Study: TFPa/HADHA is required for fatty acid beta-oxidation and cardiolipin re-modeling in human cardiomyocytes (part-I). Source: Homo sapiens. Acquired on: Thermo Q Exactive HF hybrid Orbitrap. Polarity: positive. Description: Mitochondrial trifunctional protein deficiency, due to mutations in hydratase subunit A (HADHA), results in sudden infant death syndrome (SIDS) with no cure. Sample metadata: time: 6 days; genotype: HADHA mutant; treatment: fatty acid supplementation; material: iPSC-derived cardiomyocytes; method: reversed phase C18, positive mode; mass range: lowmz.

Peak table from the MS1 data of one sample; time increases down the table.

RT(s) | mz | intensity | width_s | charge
328 | 797.588 | 6.9e5 | 5 | -
328 | 740.548 | 3.6e5 | 2 | -
329 | 817.578 | 1.3e6 | 13 | -
329 | 828.576 | 8.7e5 | 5 | -
329 | 197.154 | 7.6e5 | 5 | -
329 | 833.585 | 5.5e5 | 2 | -
329 | 813.546 | 3.9e5 | 5 | -
329 | 279.168 | 3.1e5 | 2 | -
329 | 209.151 | 3.0e5 | 3 | -
329 | 789.566 | 2.9e5 | 3 | -
329 | 160.023 | 2.3e5 | 2 | -
330 | 739.547 | 1.5e6 | 4 | -
330 | 638.606 | 2.1e5 | 4 | -
330 | 783.572 | 1.6e6 | 3 | -
330 | 824.616 | 1.1e6 | 3 | 1
330 | 812.541 | 7.6e5 | 7 | -
330 | 758.568 | 7.0e5 | 12 | -
330 | 798.629 | 5.1e5 | 3 | -
330 | 785.086 | 5.0e5 | 4 | -
330 | 858.598 | 4.1e5 | 2 | -
330 | 772.525 | 3.8e5 | 1 | -
331 | 772.613 | 6.2e5 | 6 | -
331 | 782.606 | 4.7e5 | 3 | -
331 | 518.457 | 8.4e5 | 4 | -
331 | 574.519 | 5.0e5 | 4 | -
332 | 728.604 | 9.5e5 | 4 | 1
332 | 818.606 | 4.1e5 | 3 | -
332 | 122.604 | 1.7e5 | 3 | -
332 | 798.093 | 8.0e5 | 8 | -
332 | 809.083 | 3.4e5 | 3 | -
332 | 160.023 | 3.9e5 | 2 | -
332 | 732.610 | 2.7e5 | 3 | -
333 | 668.618 | 6.1e5 | 4 | 1
333 | 179.631 | 3.9e5 | 4 | -
333 | 908.620 | 3.4e5 | 2 | -
333 | 824.554 | 3.4e5 | 3 | -
333 | 814.266 | 2.8e5 | 2 | -
333 | 748.525 | 2.2e5 | 4 | -
333 | 203.402 | 1.6e5 | 5 | -
334 | 841.578 | 4.8e5 | 7 | -
